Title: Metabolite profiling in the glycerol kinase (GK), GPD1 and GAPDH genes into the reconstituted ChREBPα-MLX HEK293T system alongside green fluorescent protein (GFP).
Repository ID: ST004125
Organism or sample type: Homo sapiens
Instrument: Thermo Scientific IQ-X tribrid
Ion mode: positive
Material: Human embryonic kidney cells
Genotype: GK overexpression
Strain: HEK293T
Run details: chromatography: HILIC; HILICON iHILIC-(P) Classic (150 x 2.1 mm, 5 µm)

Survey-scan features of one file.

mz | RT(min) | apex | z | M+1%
406.183 | 5.97 | 1.0e5 | - | -
279.102 | 5.97 | 9.8e4 | - | -
212.107 | 5.97 | 8.7e4 | - | -
162.113 | 5.97 | 7.9e4 | - | -
288.067 | 5.97 | 6.9e4 | - | -
380.113 | 5.97 | 6.3e4 | - | -
381.189 | 5.97 | 5.7e4 | - | -
117.749 | 5.97 | 5.5e4 | - | -
287.135 | 5.97 | 4.8e4 | - | -
191.103 | 5.97 | 4.6e4 | - | -
215.043 | 5.97 | 4.2e4 | - | -
118.081 | 5.99 | 4.7e5 | - | -
118.093 | 5.99 | 3.3e5 | 3 | 17
118.096 | 5.99 | 1.4e5 | - | -
80.050 | 5.99 | 1.2e5 | - | -
160.133 | 6.02 | 1.2e5 | - | -
182.048 | 6.04 | 4.1e5 | - | -
289.238 | 6.07 | 3.8e5 | - | -
81.045 | 6.07 | 3.3e5 | - | -
146.980 | 6.09 | 4.6e5 | - | -
98.060 | 6.09 | 3.3e5 | - | -
219.019 | 6.09 | 3.1e5 | - | -
154.026 | 6.09 | 2.6e5 | - | -
215.139 | 6.09 | 1.9e5 | - | -
322.055 | 6.12 | 6.0e5 | - | -
138.053 | 6.12 | 5.9e5 | - | -
601.334 | 6.12 | 4.2e5 | - | -
284.099 | 6.12 | 4.0e5 | - | -
266.056 | 6.14 | 2.7e5 | - | -
160.035 | 6.14 | 2.6e5 | - | -
261.145 | 6.16 | 2.8e5 | - | -
247.129 | 6.16 | 1.6e5 | - | -
115.995 | 6.16 | 1.6e5 | - | -
71.062 | 6.16 | 1.5e5 | - | -
116.059 | 6.19 | 3.8e5 | - | -
116.048 | 6.19 | 1.7e5 | - | -
245.150 | 6.19 | 1.2e5 | - | -
128.071 | 6.21 | 4.8e5 | - | -
208.048 | 6.21 | 3.2e5 | - | -
120.081 | 6.21 | 2.4e5 | - | -
190.107 | 6.21 | 1.4e5 | - | -
179.041 | 6.24 | 5.0e5 | - | -
719.059 | 6.24 | 3.9e5 | - | -
218.114 | 6.24 | 3.9e5 | - | -
497.060 | 6.24 | 3.0e5 | - | -
206.102 | 6.24 | 2.8e5 | - | -
499.058 | 6.24 | 2.7e5 | - | -
218.139 | 6.24 | 2.7e5 | - | -
501.055 | 6.24 | 2.4e5 | - | -
278.117 | 6.24 | 2.1e5 | - | -
707.077 | 6.24 | 2.0e5 | - | -
660.065 | 6.24 | 2.0e5 | - | -
298.097 | 6.24 | 1.9e5 | - | -
605.064 | 6.24 | 1.6e5 | - | -
607.061 | 6.24 | 1.6e5 | - | -
503.052 | 6.24 | 1.5e5 | - | -
171.090 | 6.24 | 1.5e5 | - | -
662.062 | 6.24 | 1.5e5 | - | -
133.105 | 6.24 | 1.4e5 | - | -
112.896 | 6.24 | 1.3e5 | - | -
243.134 | 6.24 | 7.7e4 | - | -
177.044 | 6.26 | 5.8e5 | - | -
146.092 | 6.26 | 4.8e5 | - | -
144.102 | 6.26 | 4.8e5 | - | -
259.075 | 6.26 | 4.4e5 | - | -
143.082 | 6.26 | 3.6e5 | - | -
159.051 | 6.26 | 2.8e5 | - | -
130.159 | 6.26 | 2.6e5 | - | -
552.061 | 6.26 | 2.4e5 | - | -
444.058 | 6.26 | 2.1e5 | - | -
553.059 | 6.26 | 2.1e5 | - | -
125.071 | 6.26 | 2.0e5 | - | -
181.038 | 6.26 | 1.7e5 | - | -
874.075 | 6.26 | 1.6e5 | - | -
721.056 | 6.26 | 1.5e5 | - | -
248.124 | 6.26 | 1.3e5 | - | -
448.052 | 6.26 | 1.3e5 | - | -
146.081 | 6.28 | 6.6e5 | - | -
203.139 | 6.28 | 6.5e5 | - | -
97.028 | 6.28 | 5.3e5 | - | -
99.044 | 6.28 | 3.9e5 | - | -
204.087 | 6.28 | 3.5e5 | - | -
168.066 | 6.28 | 2.8e5 | - | -
186.076 | 6.28 | 2.0e5 | - | -
393.052 | 6.28 | 1.2e5 | - | -
239.139 | 6.28 | 1.1e5 | - | -
172.133 | 6.28 | 1.0e5 | - | -
109.076 | 6.28 | 7.0e4 | - | -
101.023 | 6.28 | 6.9e4 | - | -
386.147 | 6.28 | 6.3e4 | - | -
115.039 | 6.28 | 6.0e4 | - | -
157.061 | 6.28 | 5.0e4 | - | -
141.999 | 6.28 | 4.2e4 | - | -
133.061 | 6.31 | 4.8e5 | - | -
230.114 | 6.31 | 2.0e5 | - | -
714.066 | 6.31 | 2.0e5 | - | -
115.050 | 6.31 | 1.6e5 | - | -
146.027 | 6.31 | 1.2e5 | - | -
710.073 | 6.31 | 8.3e4 | - | -
109.029 | 6.31 | 6.5e4 | - | -
